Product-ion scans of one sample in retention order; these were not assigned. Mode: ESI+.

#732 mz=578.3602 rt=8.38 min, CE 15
577.3885, 86 | 578.3608, 1000 | 578.3950, 37 | 578.6841, 200

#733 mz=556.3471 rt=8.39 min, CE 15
556.3466, 1000

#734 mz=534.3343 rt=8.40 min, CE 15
475.2398, 6 | 534.3344, 1000

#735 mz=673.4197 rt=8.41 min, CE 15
672.0729, 6 | 673.4199, 1000

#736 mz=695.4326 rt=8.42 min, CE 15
694.9288, 6 | 695.4329, 1000 | 695.7576, 48

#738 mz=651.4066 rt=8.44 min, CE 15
651.4067, 1000 | 651.7341, 40

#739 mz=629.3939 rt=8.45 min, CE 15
628.0500, 10 | 628.3834, 9 | 629.3942, 1000

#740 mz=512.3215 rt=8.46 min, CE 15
457.2300, 12 | 512.3218, 1000

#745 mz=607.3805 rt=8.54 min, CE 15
607.3799, 1000 | 607.7104, 29

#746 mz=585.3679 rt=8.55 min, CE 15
584.3582, 8 | 585.3682, 1000

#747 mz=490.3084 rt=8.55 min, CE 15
184.0712, 5 | 490.3079, 1000

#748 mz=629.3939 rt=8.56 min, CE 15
89.0602, 6 | 629.3933, 1000

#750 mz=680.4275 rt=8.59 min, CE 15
679.4556, 69 | 680.4276, 1000 | 680.4651, 28 | 680.7463, 20 | 680.7592, 7

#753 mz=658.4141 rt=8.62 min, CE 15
658.4141, 1000

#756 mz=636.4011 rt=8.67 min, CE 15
635.4298, 30 | 636.4012, 1000 | 636.4384, 15 | 636.7243, 53

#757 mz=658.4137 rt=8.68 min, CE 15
657.4003, 10 | 657.7261, 6 | 658.4137, 1000

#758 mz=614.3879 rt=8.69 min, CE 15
614.3882, 1000

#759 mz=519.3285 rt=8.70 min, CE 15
86.0968, 10 | 104.1077, 12 | 124.9997, 16 | 184.0727, 83 | 519.3287, 1000

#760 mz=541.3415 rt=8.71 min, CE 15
104.1076, 6 | 184.0732, 14 | 403.2268, 6 | 483.2433, 10 | 539.6648, 10 | 541.3417, 1000

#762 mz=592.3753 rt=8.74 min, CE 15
591.4053, 20 | 592.3752, 1000 | 592.4090, 14 | 592.6999, 20

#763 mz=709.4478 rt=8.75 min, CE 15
709.4473, 1000

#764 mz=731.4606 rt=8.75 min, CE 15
731.4603, 1000 | 731.5375, 5

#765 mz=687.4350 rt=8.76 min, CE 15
686.0967, 5 | 686.4256, 9 | 687.4342, 1000

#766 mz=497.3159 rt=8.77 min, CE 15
86.0967, 111 | 124.9998, 115 | 184.0731, 1000 | 185.0766, 86 | 497.3158, 161

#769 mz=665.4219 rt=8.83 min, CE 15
665.4221, 1000

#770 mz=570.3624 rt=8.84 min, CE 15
510.2643, 7 | 570.3629, 1000

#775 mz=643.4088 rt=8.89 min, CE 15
642.0673, 7 | 642.4012, 7 | 643.3585, 6 | 643.4089, 1000 | 643.8771, 6

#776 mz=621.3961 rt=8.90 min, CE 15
621.3967, 1000 | 621.4481, 7

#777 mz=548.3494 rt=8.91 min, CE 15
548.3186, 5 | 548.3495, 1000 | 548.6731, 209

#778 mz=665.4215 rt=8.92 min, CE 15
89.0605, 5 | 665.4210, 1000

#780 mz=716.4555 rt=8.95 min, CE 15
715.1062, 7 | 715.4473, 8 | 716.4548, 1000

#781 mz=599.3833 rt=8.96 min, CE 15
598.0411, 7 | 598.3749, 13 | 598.7042, 7 | 599.3832, 1000

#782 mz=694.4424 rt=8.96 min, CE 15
693.4698, 8 | 694.0944, 8 | 694.4422, 1000 | 694.7657, 22

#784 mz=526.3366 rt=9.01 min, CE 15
87.1003, 8 | 184.0732, 6 | 315.1792, 6 | 385.2587, 11 | 430.2791, 5 | 438.2635, 6 | 476.2838, 5 | 512.8162, 10 | 522.3490, 5 | 526.3364, 1000

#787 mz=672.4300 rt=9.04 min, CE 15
672.4294, 1000

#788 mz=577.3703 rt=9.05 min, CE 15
577.3705, 1000

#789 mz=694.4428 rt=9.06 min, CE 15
673.2573, 6 | 694.4423, 1000

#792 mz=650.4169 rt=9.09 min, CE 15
650.0670, 11 | 650.4165, 1000 | 650.7329, 12 | 650.7485, 7

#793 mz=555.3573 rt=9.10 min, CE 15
533.9979, 5 | 553.6791, 17 | 555.3574, 1000

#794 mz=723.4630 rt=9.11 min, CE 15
723.4630, 1000

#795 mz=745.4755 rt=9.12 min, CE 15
728.9463, 5 | 745.4765, 1000

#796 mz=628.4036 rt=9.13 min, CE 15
627.3823, 8 | 627.9765, 9 | 628.1811, 7 | 628.4044, 1000 | 628.6656, 5

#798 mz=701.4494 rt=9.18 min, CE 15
89.0601, 7 | 680.0876, 5 | 701.4502, 1000

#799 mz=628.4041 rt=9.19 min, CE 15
627.3887, 5 | 627.8926, 8 | 627.9874, 5 | 628.1757, 6 | 628.4034, 1000 | 628.8356, 6

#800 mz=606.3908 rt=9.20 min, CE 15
606.3569, 7 | 606.3911, 1000 | 606.7081, 14 | 606.7224, 8

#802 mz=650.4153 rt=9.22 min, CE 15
133.0849, 13 | 199.0931, 10 | 486.5431, 9 | 509.3128, 8 | 526.8106, 9 | 570.3466, 9 | 601.3672, 10 | 616.3754, 11 | 631.4389, 8 | 636.6504, 9 | 638.7846, 9 | 639.7902, 19 | 640.1970, 9 | 650.4156, 1000

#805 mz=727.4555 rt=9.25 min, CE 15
641.3468, 16 | 727.4557, 1000

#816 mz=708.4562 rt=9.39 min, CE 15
89.0601, 11 | 133.0853, 14 | 301.1624, 5 | 674.4247, 6 | 690.2947, 5 | 695.4320, 6 | 698.0337, 8 | 698.0938, 5 | 699.9321, 5 | 700.4180, 6 | 701.8063, 6 | 708.4578, 1000

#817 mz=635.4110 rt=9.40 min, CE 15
89.0601, 18 | 199.0967, 6 | 403.2358, 5 | 447.2574, 6 | 469.2813, 7 | 525.7306, 6 | 593.1725, 6 | 602.3702, 6 | 607.8702, 7 | 612.0916, 8 | 624.5502, 6 | 627.3962, 7 | 628.7991, 5 | 635.4113, 1000

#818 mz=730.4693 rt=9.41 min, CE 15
89.0600, 28 | 133.0856, 26 | 486.5388, 12 | 651.3857, 10 | 670.4052, 14 | 674.3873, 14 | 681.4197, 11 | 702.1791, 12 | 707.9387, 17 | 708.4470, 14 | 709.4406, 17 | 719.6085, 20 | 722.1089, 17 | 730.4698, 1000

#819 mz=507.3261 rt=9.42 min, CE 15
81.0682, 7 | 104.1072, 10 | 125.0010, 11 | 171.0605, 8 | 184.0713, 10 | 195.7641, 8 | 312.2921, 13 | 314.7773, 8 | 328.1991, 11 | 338.2935, 12 | 364.3734, 8 | 421.2202, 11 | 488.4077, 12 | 507.3261, 1000

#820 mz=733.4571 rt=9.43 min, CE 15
89.0600, 169 | 133.0871, 142 | 184.0726, 269 | 680.4162, 76 | 716.7007, 165 | 716.9522, 78 | 718.8561, 76 | 721.2413, 86 | 722.0428, 75 | 722.4298, 113 | 731.7021, 83 | 731.9421, 75 | 731.9565, 125 | 733.4612, 1000

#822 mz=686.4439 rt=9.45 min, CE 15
89.0597, 20 | 133.0872, 13 | 518.5346, 6 | 572.3546, 6 | 614.3633, 10 | 660.2036, 6 | 667.9935, 6 | 668.8311, 7 | 670.2675, 6 | 672.0107, 8 | 675.5688, 6 | 678.2127, 7 | 679.2585, 7 | 686.4446, 1000

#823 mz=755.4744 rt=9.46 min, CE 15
89.0608, 453 | 184.0734, 1000 | 688.8356, 158 | 730.7462, 153 | 734.1172, 162 | 739.4537, 229 | 742.6569, 184 | 744.2889, 326 | 746.4550, 246 | 747.1175, 231 | 748.3337, 178 | 753.7974, 165 | 753.9601, 222 | 755.4765, 669

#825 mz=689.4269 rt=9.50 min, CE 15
89.0605, 48 | 133.0864, 61 | 374.2218, 32 | 577.3539, 36 | 607.3641, 28 | 622.3765, 28 | 644.7282, 33 | 659.4017, 26 | 672.4179, 28 | 677.8099, 29 | 682.9839, 29 | 683.3024, 26 | 687.9168, 43 | 689.4244, 1000

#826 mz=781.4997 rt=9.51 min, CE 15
89.0599, 86 | 133.0864, 34 | 147.1021, 29 | 184.0731, 92 | 213.1084, 27 | 417.2419, 26 | 599.4946, 49 | 723.4874, 43 | 724.4941, 25 | 751.2950, 25 | 754.4543, 27 | 764.4824, 30 | 765.4682, 35 | 781.5023, 1000

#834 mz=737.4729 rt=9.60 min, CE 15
89.0609, 68 | 133.0868, 23 | 199.0941, 27 | 709.4303, 37 | 710.2775, 26 | 714.3043, 28 | 714.4327, 26 | 724.4494, 28 | 725.2425, 25 | 726.7529, 23 | 728.7255, 32 | 729.2827, 27 | 731.2991, 25 | 737.4763, 1000

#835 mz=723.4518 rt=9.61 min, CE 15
89.0609, 101 | 133.0863, 107 | 645.8189, 61 | 692.8260, 90 | 700.4398, 60 | 708.4423, 73 | 709.4331, 103 | 709.6382, 95 | 711.1111, 62 | 712.2391, 78 | 712.4249, 111 | 712.8354, 84 | 721.6388, 72 | 723.4474, 1000

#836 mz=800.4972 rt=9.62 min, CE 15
89.0595, 114 | 133.0858, 56 | 180.1027, 50 | 572.5513, 52 | 780.2704, 56 | 785.4216, 63 | 785.4648, 50 | 785.8849, 114 | 786.7407, 57 | 786.8347, 78 | 788.4943, 54 | 798.9842, 57 | 800.4859, 1000 | 800.5053, 456

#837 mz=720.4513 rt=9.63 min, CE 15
89.0585, 312 | 403.2281, 164 | 472.5369, 163 | 489.3001, 186 | 651.4094, 184 | 691.4335, 191 | 692.5923, 316 | 695.4268, 180 | 700.0991, 197 | 706.4392, 206 | 707.4156, 167 | 709.4260, 182 | 712.0109, 231 | 720.4534, 1000

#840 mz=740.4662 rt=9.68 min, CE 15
89.0614, 1000 | 133.0856, 676 | 695.4126, 504 | 709.4317, 517 | 717.1066, 529 | 718.4451, 572 | 724.1846, 446 | 724.4616, 459 | 726.8506, 740 | 727.7799, 461 | 731.4501, 747 | 734.4712, 457 | 738.8262, 437 | 738.9612, 480

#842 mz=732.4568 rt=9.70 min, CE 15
89.0605, 251 | 133.0866, 106 | 177.1140, 109 | 184.0762, 122 | 550.1264, 110 | 705.2599, 140 | 716.4332, 129 | 721.2440, 179 | 721.6499, 107 | 722.0967, 146 | 722.4370, 109 | 724.9449, 176 | 732.4529, 1000 | 732.4666, 317

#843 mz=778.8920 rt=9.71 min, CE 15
89.0601, 350 | 133.0867, 305 | 184.0739, 256 | 398.2297, 267 | 599.4943, 440 | 617.0311, 258 | 724.4447, 418 | 741.6553, 258 | 751.4962, 281 | 763.9607, 294 | 765.8107, 271 | 768.6094, 295 | 770.9727, 393 | 778.8957, 1000

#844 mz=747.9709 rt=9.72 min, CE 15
89.0609, 730 | 177.1115, 312 | 664.4014, 301 | 700.5058, 298 | 724.9362, 355 | 730.9573, 405 | 731.4482, 400 | 733.6959, 374 | 735.8490, 355 | 736.2493, 469 | 736.4650, 303 | 736.6613, 375 | 746.4603, 1000 | 747.9745, 785

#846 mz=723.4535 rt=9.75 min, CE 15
89.0607, 157 | 133.0865, 95 | 213.1111, 82 | 651.3953, 99 | 676.9187, 90 | 686.4292, 101 | 695.0201, 93 | 695.4403, 112 | 705.4479, 99 | 712.2773, 105 | 712.4479, 81 | 712.8416, 174 | 717.4333, 124 | 723.4509, 1000

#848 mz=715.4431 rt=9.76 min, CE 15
89.0604, 44 | 252.1630, 31 | 582.3550, 31 | 588.3662, 43 | 665.4119, 32 | 672.0116, 30 | 694.4446, 36 | 694.9375, 39 | 702.7703, 38 | 703.8278, 60 | 704.0458, 39 | 705.7119, 33 | 707.4462, 30 | 715.4424, 1000

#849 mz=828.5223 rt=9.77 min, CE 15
89.0598, 487 | 647.4951, 457 | 771.4899, 413 | 793.5244, 241 | 794.8769, 234 | 808.4915, 303 | 812.4893, 268 | 815.6860, 337 | 817.7164, 213 | 826.5059, 493 | 826.5240, 316 | 826.9093, 254 | 827.0134, 327 | 828.5286, 1000

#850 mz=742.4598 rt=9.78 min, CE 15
89.0593, 93 | 184.0719, 61 | 410.7507, 51 | 493.6965, 50 | 570.3430, 54 | 635.3888, 50 | 681.4055, 54 | 682.3911, 50 | 709.4349, 70 | 710.9508, 51 | 730.2325, 58 | 734.9711, 61 | 735.6887, 63 | 742.4609, 1000

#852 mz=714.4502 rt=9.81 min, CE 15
89.0590, 369 | 199.0939, 244 | 592.8534, 248 | 594.9729, 231 | 685.3030, 194 | 687.4351, 200 | 688.2599, 199 | 696.4230, 234 | 700.8258, 312 | 702.2756, 317 | 702.4387, 452 | 703.4481, 212 | 704.6812, 220 | 714.4513, 1000

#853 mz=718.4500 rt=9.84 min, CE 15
89.0595, 127 | 133.0877, 78 | 417.2431, 69 | 670.7299, 68 | 672.9045, 109 | 701.4358, 79 | 704.4301, 78 | 706.2369, 116 | 706.4443, 129 | 706.6428, 246 | 707.5967, 73 | 710.0992, 86 | 710.4342, 68 | 718.4413, 1000

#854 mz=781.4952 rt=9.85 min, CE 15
86.0973, 87 | 124.9996, 60 | 184.0735, 1000 | 185.0751, 63 | 599.4974, 40 | 768.0715, 37 | 770.8735, 34 | 771.0789, 32 | 776.8135, 32 | 781.4913, 198

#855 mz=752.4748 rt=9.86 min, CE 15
89.0598, 740 | 607.3758, 254 | 694.9246, 252 | 723.4418, 251 | 724.2546, 344 | 727.4539, 344 | 728.7395, 266 | 739.2707, 275 | 741.4576, 299 | 741.9653, 313 | 743.1263, 462 | 750.6765, 396 | 750.9650, 1000 | 752.4684, 945

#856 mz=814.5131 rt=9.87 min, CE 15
89.0608, 241 | 184.0707, 198 | 359.2038, 99 | 594.3454, 123 | 771.4849, 104 | 788.0001, 103 | 788.4794, 115 | 797.5037, 302 | 800.1873, 94 | 802.8979, 123 | 803.6969, 115 | 812.4951, 94 | 813.0015, 157 | 814.5097, 1000

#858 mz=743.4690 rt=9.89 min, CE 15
89.0599, 461 | 184.0773, 237 | 374.2262, 322 | 469.1129, 327 | 607.3625, 420 | 639.3369, 242 | 685.0911, 243 | 698.6428, 357 | 719.1130, 321 | 719.4542, 248 | 720.0945, 284 | 720.4510, 366 | 741.9540, 402 | 743.4711, 1000

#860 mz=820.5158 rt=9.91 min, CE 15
89.0606, 85 | 747.4547, 80 | 761.4490, 102 | 762.4501, 84 | 804.7513, 98 | 804.9984, 115 | 809.6911, 77 | 814.6519, 97 | 814.8798, 95 | 818.7603, 77 | 818.7721, 79 | 819.0106, 99 | 820.5196, 1000

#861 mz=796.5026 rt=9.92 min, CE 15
89.0598, 133 | 725.0735, 67 | 758.2715, 68 | 771.3032, 69 | 778.9990, 77 | 780.0765, 121 | 782.4651, 82 | 782.4999, 155 | 783.0991, 102 | 785.3265, 119 | 785.4794, 75 | 785.9093, 68 | 794.6868, 118 | 796.4996, 1000

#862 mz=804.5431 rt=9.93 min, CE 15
184.0722, 174 | 621.4766, 393 | 621.4886, 397 | 622.4846, 219 | 745.4732, 460 | 746.4782, 259 | 762.8031, 112 | 773.4828, 146 | 791.4883, 213 | 792.8137, 115 | 794.2854, 112 | 795.1529, 147 | 802.6949, 121 | 804.5443, 1000

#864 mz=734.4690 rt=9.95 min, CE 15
89.0599, 1000 | 184.0735, 324 | 461.2653, 311 | 549.3351, 441 | 622.5854, 513 | 651.3835, 342 | 683.4321, 333 | 695.8714, 345 | 708.2112, 403 | 710.7508, 338 | 711.9343, 357 | 715.4498, 353 | 719.4601, 405 | 728.5604, 389

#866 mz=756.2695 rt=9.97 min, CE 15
89.0600, 81 | 133.0853, 50 | 184.0723, 66 | 698.4269, 46 | 728.7867, 48 | 729.2910, 49 | 731.9443, 45 | 736.5955, 49 | 739.4456, 60 | 741.6618, 60 | 742.2562, 54 | 744.6642, 76 | 745.9438, 55 | 756.2713, 1000

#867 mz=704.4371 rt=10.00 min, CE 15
89.0598, 190 | 359.2062, 107 | 639.2255, 105 | 650.3586, 142 | 653.4003, 124 | 671.6137, 112 | 673.4128, 157 | 680.4208, 120 | 682.4193, 122 | 682.6037, 160 | 692.4352, 199 | 692.6169, 106 | 693.7473, 110 | 704.4283, 1000

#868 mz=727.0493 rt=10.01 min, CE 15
89.0603, 110 | 453.0312, 60 | 549.3293, 70 | 640.3818, 56 | 665.3990, 56 | 699.3077, 56 | 704.7546, 78 | 712.6940, 69 | 714.7840, 69 | 715.6439, 62 | 716.9560, 60 | 718.4631, 66 | 725.4549, 105 | 727.0479, 1000

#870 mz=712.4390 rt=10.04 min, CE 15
89.0596, 71 | 133.0870, 58 | 673.5806, 58 | 679.2883, 60 | 686.0825, 68 | 697.8235, 58 | 698.4313, 85 | 699.2400, 65 | 700.4241, 58 | 700.6469, 65 | 700.8340, 166 | 701.4245, 60 | 703.3988, 70 | 712.4416, 1000

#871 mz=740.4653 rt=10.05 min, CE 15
712.4343, 405 | 727.0565, 564 | 727.2611, 363 | 727.4556, 514 | 728.9426, 306 | 728.9550, 429 | 729.4514, 450 | 729.6576, 407 | 730.0415, 292 | 730.0627, 328 | 732.1201, 289 | 738.8605, 745 | 738.9595, 303 | 740.4686, 1000

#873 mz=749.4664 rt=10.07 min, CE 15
89.0599, 121 | 359.2050, 70 | 461.2715, 65 | 709.9473, 65 | 718.2416, 104 | 721.2501, 66 | 721.9648, 69 | 722.2791, 60 | 738.2614, 109 | 738.6700, 85 | 738.8040, 90 | 738.8647, 107 | 747.6547, 63 | 749.4665, 1000

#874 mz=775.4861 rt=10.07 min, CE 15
89.0601, 86 | 723.9451, 83 | 746.6279, 62 | 753.8942, 76 | 760.4758, 68 | 764.6836, 70 | 764.8749, 92 | 765.7904, 63 | 772.9755, 67 | 773.4711, 66 | 773.6787, 68 | 773.8685, 70 | 773.8825, 199 | 775.4819, 1000

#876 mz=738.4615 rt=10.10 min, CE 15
457.7781, 20 | 613.8709, 20 | 679.2886, 19 | 688.5850, 19 | 702.4418, 19 | 707.2682, 27 | 709.2008, 22 | 719.2668, 30 | 724.6879, 21 | 725.4504, 25 | 726.7782, 37 | 727.0560, 27 | 727.2923, 26 | 738.4625, 1000

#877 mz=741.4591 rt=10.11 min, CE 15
89.0611, 66 | 552.5831, 54 | 589.1096, 72 | 720.1748, 76 | 726.8384, 77 | 727.3478, 59 | 727.4581, 112 | 729.4420, 55 | 730.0477, 94 | 730.4483, 76 | 731.4460, 79 | 731.6153, 84 | 731.7879, 137 | 741.4618, 1000

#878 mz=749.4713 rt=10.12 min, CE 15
431.2562, 133 | 664.6711, 132 | 712.9498, 115 | 715.1002, 118 | 720.8606, 149 | 724.4440, 139 | 733.5696, 120 | 738.4549, 166 | 738.8710, 130 | 747.4535, 116 | 747.6606, 198 | 747.6817, 124 | 747.8776, 180 | 749.4781, 1000

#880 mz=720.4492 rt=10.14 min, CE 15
89.0606, 249 | 617.7169, 185 | 619.8864, 171 | 645.0576, 211 | 694.4159, 248 | 697.0068, 171 | 697.2745, 194 | 701.6971, 202 | 709.4394, 167 | 709.8485, 200 | 712.0030, 178 | 718.4386, 249 | 718.9376, 288 | 720.4397, 1000

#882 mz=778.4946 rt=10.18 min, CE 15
89.0614, 301 | 730.9531, 368 | 749.8741, 410 | 755.4578, 399 | 758.8106, 373 | 763.9773, 348 | 767.8831, 349 | 768.2852, 382 | 770.4756, 369 | 776.6418, 288 | 776.6760, 290 | 776.6959, 577 | 776.8699, 441 | 778.4953, 1000

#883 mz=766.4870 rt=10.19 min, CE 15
89.0598, 394 | 213.1074, 298 | 562.3548, 329 | 665.4180, 464 | 712.2529, 325 | 727.2063, 370 | 734.0223, 302 | 738.7993, 608 | 750.1518, 368 | 753.6641, 340 | 756.2982, 293 | 756.4808, 366 | 766.4761, 1000 | 766.4925, 543

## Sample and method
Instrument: Waters SYNAPT G2-S
